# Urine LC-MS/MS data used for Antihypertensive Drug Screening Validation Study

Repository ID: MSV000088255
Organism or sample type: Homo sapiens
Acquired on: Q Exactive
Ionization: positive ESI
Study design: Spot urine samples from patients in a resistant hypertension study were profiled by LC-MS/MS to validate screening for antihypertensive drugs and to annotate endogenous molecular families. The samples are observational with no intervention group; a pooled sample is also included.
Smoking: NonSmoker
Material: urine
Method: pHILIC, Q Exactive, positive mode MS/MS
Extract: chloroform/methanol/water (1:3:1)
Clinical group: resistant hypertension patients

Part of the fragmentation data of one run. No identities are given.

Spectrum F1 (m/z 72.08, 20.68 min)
'52.6577','1' | '55.0547','34' | '57.0577','18' | '58.1916','1' | '72.0810','100'

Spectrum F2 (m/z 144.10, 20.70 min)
'72.0805','25' | '81.0696','8' | '98.0970','9' | '116.9994','5' | '144.1014','100'

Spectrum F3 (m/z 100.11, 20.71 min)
'55.0543','39' | '72.0810','36' | '83.0858','25' | '100.1124','100'

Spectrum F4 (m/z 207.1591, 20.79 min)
'55.0546','8' | '57.0700','22' | '73.0649','6' | '89.0596','100' | '101.0963','9' | '107.0698','5' | '107.0950','4' | '129.0195','5' | '133.0858','21' | '151.0975','9' | '175.8792','5'

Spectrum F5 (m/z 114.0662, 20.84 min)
'86.0711','14' | '104.0822','2' | '114.0656','100'

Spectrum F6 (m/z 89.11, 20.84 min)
'55.0547','25' | '57.0577','4' | '72.0445','15' | '72.0810','100'

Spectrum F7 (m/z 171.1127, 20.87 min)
'55.0546','8' | '57.0573','4' | '72.0444','21' | '84.0809','9' | '89.0707','9' | '108.0804','8' | '111.0919','12' | '125.1075','100' | '171.1132','81'

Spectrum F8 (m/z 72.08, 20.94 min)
'55.0547','30' | '56.0497','3' | '57.0577','21' | '66.4723','2' | '72.0810','100'

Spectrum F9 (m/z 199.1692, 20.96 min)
'53.0028','7' | '55.0547','13' | '69.0700','100' | '83.0858','4' | '111.1164','67'

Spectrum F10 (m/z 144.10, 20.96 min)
'60.8921','6' | '70.0649','6' | '72.0804','16' | '76.9321','6' | '81.0696','9' | '98.0960','8' | '144.1025','100'

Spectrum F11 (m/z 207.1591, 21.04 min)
'55.0547','8' | '57.0700','29' | '75.9697','6' | '83.0851','6' | '89.0596','100' | '101.0964','12' | '127.8544','6' | '133.0858','11' | '145.1239','5' | '151.0959','11' | '178.9272','6'

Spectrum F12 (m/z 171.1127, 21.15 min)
'55.0543','8' | '57.0573','10' | '72.0447','21' | '83.0851','4' | '84.0809','12' | '89.0707','10' | '108.0804','12' | '111.0919','12' | '125.1077','100' | '154.0866','2' | '171.1134','87'

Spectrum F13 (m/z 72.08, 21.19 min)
'55.0547','31' | '57.0574','16' | '57.4642','2' | '58.0298','2' | '72.0810','100'

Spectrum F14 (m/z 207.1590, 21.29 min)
'55.0547','9' | '57.0700','32' | '83.0233','5' | '89.0596','100' | '101.0964','8' | '133.0858','13' | '136.8617','7' | '151.0959','8' | '198.8065','6'

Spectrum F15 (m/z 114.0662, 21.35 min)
'86.0710','12' | '96.8601','1' | '114.0657','100'

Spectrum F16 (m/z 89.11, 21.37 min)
'55.0547','22' | '57.0577','7' | '72.0445','14' | '72.0810','100'

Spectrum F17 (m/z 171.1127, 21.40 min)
'55.0547','4' | '57.0574','12' | '72.0445','23' | '72.0804','2' | '84.0810','4' | '89.0707','9' | '108.0804','10' | '111.0923','13' | '125.1077','100' | '171.1132','81'

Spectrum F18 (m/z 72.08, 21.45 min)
'55.0547','27' | '57.0577','15' | '62.0212','2' | '72.0810','100'

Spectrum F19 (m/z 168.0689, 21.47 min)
'58.0655','25' | '89.0595','12' | '95.0600','14' | '123.0107','12' | '140.9019','7' | '146.1792','6' | '168.0696','100'

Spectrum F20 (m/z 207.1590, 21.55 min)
'55.0547','10' | '57.0700','27' | '89.0595','100' | '101.0964','11' | '110.9056','5' | '151.0958','6' | '181.1380','5'

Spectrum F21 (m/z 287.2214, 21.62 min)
'53.0026','4' | '55.0547','10' | '69.0699','99' | '83.0858','4' | '111.1173','100' | '164.1892','2' | '199.1686','4' | '199.9064','2'

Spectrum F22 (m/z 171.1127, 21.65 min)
'55.0543','8' | '57.0576','11' | '72.0447','14' | '83.0858','3' | '84.0809','10' | '89.0707','8' | '108.0804','8' | '111.0919','8' | '125.1077','100' | '171.1134','78'

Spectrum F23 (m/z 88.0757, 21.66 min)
'53.0389','2' | '70.0650','51' | '71.0492','3' | '71.0600','1' | '88.0761','100'

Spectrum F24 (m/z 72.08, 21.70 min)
'55.0547','14' | '56.0497','1' | '57.0574','11' | '72.0810','100'

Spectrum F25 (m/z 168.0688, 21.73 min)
'58.0655','10' | '76.9462','7' | '89.0595','17' | '95.0600','16' | '123.0107','12' | '157.9833','8' | '168.0695','100'

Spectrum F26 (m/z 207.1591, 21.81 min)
'55.0546','9' | '57.0700','30' | '89.0595','100' | '101.0963','9' | '133.0857','12' | '143.0308','6' | '145.1221','8' | '151.0975','8' | '162.8168','6' | '204.2380','6'

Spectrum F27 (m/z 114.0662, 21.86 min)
'78.8994','1' | '78.9339','1' | '86.0710','12' | '104.0812','2' | '114.0657','100'

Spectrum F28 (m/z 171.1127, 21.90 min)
'55.0543','3' | '57.0575','10' | '72.0447','14' | '83.0858','3' | '84.0802','9' | '89.0707','8' | '108.0805','7' | '111.0919','9' | '125.1078','100' | '154.0849','3' | '171.1135','76'

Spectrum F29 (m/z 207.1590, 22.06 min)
'55.0547','9' | '57.0700','41' | '59.0752','5' | '89.0595','100' | '101.0964','12' | '133.0858','7' | '151.0959','11'

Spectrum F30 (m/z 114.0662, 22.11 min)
'81.0253','1' | '86.0712','11' | '105.8529','1' | '114.0657','100'

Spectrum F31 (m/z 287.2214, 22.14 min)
'53.0026','12' | '55.0547','17' | '69.0699','79' | '111.1173','100' | '199.1712','3'

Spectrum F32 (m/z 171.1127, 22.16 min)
'55.0546','4' | '57.0574','12' | '72.0446','13' | '84.0809','8' | '89.0707','6' | '108.0804','9' | '111.0919','9' | '125.1077','100' | '126.0916','2' | '154.0848','2' | '171.1134','78'

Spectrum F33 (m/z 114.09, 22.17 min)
'69.9565','5' | '72.0444','7' | '86.0710','82' | '104.0821','13' | '114.0911','100'

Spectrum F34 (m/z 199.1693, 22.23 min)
'53.0027','9' | '55.0547','17' | '69.0699','100' | '83.0858','3' | '111.1173','68'

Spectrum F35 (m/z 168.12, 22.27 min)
'58.0655','46' | '89.0596','100' | '104.0550','40' | '121.8416','43' | '123.0108','99'

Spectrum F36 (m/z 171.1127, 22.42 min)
'57.0575','11' | '72.0447','17' | '83.0851','2' | '84.0802','7' | '89.0707','7' | '108.0804','8' | '111.0924','9' | '125.1078','100' | '171.1134','85'

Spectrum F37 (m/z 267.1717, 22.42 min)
'74.0964','3' | '98.9839','100' | '111.1162','6' | '114.0657','8' | '116.9947','5' | '137.0715','3' | '199.1683','24' | '200.1718','3' | '207.1593','3' | '212.0955','36'

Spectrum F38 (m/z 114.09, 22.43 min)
'72.0444','8' | '86.0709','99' | '104.0812','9' | '114.0910','100'

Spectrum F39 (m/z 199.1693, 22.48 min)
'53.0027','8' | '55.0547','15' | '69.0700','100' | '111.1174','59'

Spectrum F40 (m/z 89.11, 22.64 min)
'55.0545','22' | '57.0578','2' | '72.0445','20' | '72.0805','100'

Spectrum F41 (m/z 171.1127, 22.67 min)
'55.0543','5' | '57.0575','9' | '72.0445','11' | '83.0851','2' | '84.0802','7' | '89.0707','7' | '108.0804','10' | '111.0919','11' | '125.1077','100' | '171.1134','73'

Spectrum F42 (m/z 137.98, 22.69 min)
'55.0392','15' | '79.0491','21' | '94.0658','22' | '95.0688','100' | '96.9569','78' | '97.0485','18' | '111.0631','35' | '134.0080','21'

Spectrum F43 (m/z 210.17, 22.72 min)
'59.0494','100' | '75.9019','3' | '98.0730','3' | '117.0904','33' | '128.9540','27' | '193.1425','8'

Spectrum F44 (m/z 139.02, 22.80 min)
'56.9652','100' | '60.0072','2' | '70.0649','3' | '98.0960','4' | '111.0919','14'

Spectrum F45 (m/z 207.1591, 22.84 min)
'55.0543','9' | '55.9091','4' | '57.0704','27' | '89.0595','100' | '101.0964','20' | '133.0858','23'

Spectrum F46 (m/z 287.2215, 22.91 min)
'53.0026','5' | '55.0542','13' | '60.0469','2' | '67.0543','3' | '69.0700','100' | '83.0850','4' | '108.8573','3' | '111.1164','96' | '240.9826','3' | '270.9254','3'

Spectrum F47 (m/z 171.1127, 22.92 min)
'55.0546','5' | '57.0576','9' | '70.0654','2' | '72.0446','16' | '83.0858','2' | '84.0802','6' | '89.0707','8' | '100.1124','2' | '108.0808','9' | '110.0837','2' | '111.0919','11' | '125.1077','100' | '171.1134','83'

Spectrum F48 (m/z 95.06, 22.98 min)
'53.9977','100' | '54.0342','17' | '68.0496','10' | '95.0598','75'

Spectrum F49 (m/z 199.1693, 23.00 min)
'53.0026','10' | '55.0547','15' | '57.0700','2' | '69.0699','100' | '83.0850','2' | '111.1173','66' | '158.1548','2'

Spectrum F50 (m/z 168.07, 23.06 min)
'58.0655','15' | '69.0525','6' | '89.0595','17' | '95.0600','13' | '104.0560','8' | '123.0107','15' | '151.0958','14' | '168.0694','100'

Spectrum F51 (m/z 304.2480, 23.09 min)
'53.0027','7' | '55.0547','13' | '69.0699','92' | '83.0858','3' | '111.1173','100' | '199.1682','12'

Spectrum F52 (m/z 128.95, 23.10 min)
'62.9819','100' | '70.0655','16' | '88.0761','34'

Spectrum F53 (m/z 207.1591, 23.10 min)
'55.0547','10' | '57.0701','35' | '83.0858','6' | '89.0596','100' | '101.0964','20' | '124.0867','8' | '133.0858','9' | '138.9817','5' | '148.0869','6' | '151.0959','8' | '165.1130','6' | '196.9951','5'

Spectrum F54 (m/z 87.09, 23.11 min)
'53.0389','11' | '58.0655','4' | '70.0649','100' | '87.0919','11'

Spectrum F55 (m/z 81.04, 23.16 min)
'51.9399','5' | '53.9976','31' | '54.0343','100'

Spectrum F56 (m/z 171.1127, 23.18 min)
'55.0542','6' | '57.0573','6' | '72.0446','18' | '84.0809','7' | '89.0708','10' | '108.0804','10' | '111.0919','10' | '125.1077','100' | '171.1134','78'

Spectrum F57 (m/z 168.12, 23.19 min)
'58.0655','34' | '89.0595','100' | '95.0600','85' | '123.0107','35' | '151.0958','43'

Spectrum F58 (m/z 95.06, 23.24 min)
'53.9634','4' | '53.9978','100' | '54.0343','65' | '95.0602','59'

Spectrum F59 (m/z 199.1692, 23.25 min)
'53.0027','10' | '55.0547','16' | '69.0700','100' | '74.0964','2' | '83.0858','3' | '111.1164','65' | '158.1548','2'

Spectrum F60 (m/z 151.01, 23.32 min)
'56.0724','4' | '64.9275','43' | '81.0446','4' | '89.0595','16' | '98.1366','4' | '127.9957','100' | '151.0113','7'

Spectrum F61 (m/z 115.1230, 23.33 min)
'55.0547','41' | '57.0575','7' | '72.0810','100' | '74.0965','21' | '98.0960','3' | '115.1232','4'

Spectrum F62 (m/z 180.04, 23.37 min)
'56.9652','100' | '97.9911','9' | '116.0023','11' | '134.0124','2' | '152.0623','2'

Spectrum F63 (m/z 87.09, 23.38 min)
'53.0389','13' | '58.0655','3' | '70.0650','100' | '87.0919','14'

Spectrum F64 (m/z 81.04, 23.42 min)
'53.9977','34' | '54.0342','100'

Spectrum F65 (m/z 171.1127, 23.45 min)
'55.0543','7' | '57.0575','10' | '72.0447','18' | '84.0809','9' | '89.0707','8' | '100.1115','3' | '108.0804','10' | '111.0919','11' | '125.1077','100' | '154.0867','2' | '171.1134','81'

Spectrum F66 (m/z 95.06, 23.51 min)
'53.9978','100' | '54.0343','62' | '68.0496','6' | '95.0601','32'

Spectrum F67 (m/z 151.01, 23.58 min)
'64.9273','50' | '89.0595','6' | '127.9954','100' | '147.1224','4' | '151.0113','20'

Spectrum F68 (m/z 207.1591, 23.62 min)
'55.0542','9' | '57.0701','32' | '83.0599','8' | '83.0850','5' | '89.0595','100' | '101.0963','16' | '107.0708','5' | '124.0879','7' | '125.0439','4' | '132.1054','4' | '133.0858','21' | '145.1221','6' | '151.0958','9' | '165.1129','8'

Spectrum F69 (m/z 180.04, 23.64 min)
'56.9652','100' | '90.0507','3' | '97.9910','4' | '105.0334','4' | '116.0023','11' | '134.0124','3' | '166.0405','3'

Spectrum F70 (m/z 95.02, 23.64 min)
'53.9977','100' | '54.0343','62' | '65.0426','2' | '68.0491','3'

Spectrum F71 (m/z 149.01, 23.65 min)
'59.0493','4' | '62.9294','46' | '73.0649','10' | '119.8794','2' | '121.9666','7' | '125.9976','100' | '149.0140','12'

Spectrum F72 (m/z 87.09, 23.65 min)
'53.0389','9' | '58.0655','5' | '70.0649','100' | '87.0918','18'

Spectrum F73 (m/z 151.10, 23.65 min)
'64.9272','39' | '89.0595','10' | '97.8660','5' | '127.9953','100' | '131.9054','4' | '144.0962','5'

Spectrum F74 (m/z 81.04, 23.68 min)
'53.9978','30' | '54.0343','100' | '74.9346','2'

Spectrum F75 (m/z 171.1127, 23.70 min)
'55.0546','8' | '57.0573','10' | '72.0444','22' | '83.0850','3' | '84.0809','10' | '89.0708','12' | '108.0814','9' | '111.0919','10' | '125.1074','100' | '154.0866','3' | '171.1130','74'

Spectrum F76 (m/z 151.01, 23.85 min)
'64.9274','41' | '83.0355','5' | '89.0595','12' | '123.9648','7' | '127.9954','100' | '140.0665','5' | '151.0113','10'

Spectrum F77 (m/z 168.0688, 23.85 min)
'58.0655','10' | '89.0595','19' | '95.0600','23' | '123.0107','10' | '168.0697','100'

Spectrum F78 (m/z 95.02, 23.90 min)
'53.9978','100' | '54.0343','59' | '67.0289','3' | '68.0496','5'

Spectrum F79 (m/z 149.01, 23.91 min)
'59.0493','5' | '62.9294','45' | '73.0649','10' | '121.9666','9' | '125.9976','100'

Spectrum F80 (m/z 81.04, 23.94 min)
'53.9977','32' | '54.0343','100' | '59.0541','2'

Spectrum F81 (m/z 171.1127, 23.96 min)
'55.0543','3' | '57.0573','10' | '72.0446','26' | '83.0851','2' | '84.0809','7' | '89.0707','16' | '100.1124','4' | '108.0804','13' | '111.0919','9' | '125.1077','100' | '126.0916','3' | '154.0866','4' | '171.1134','98'
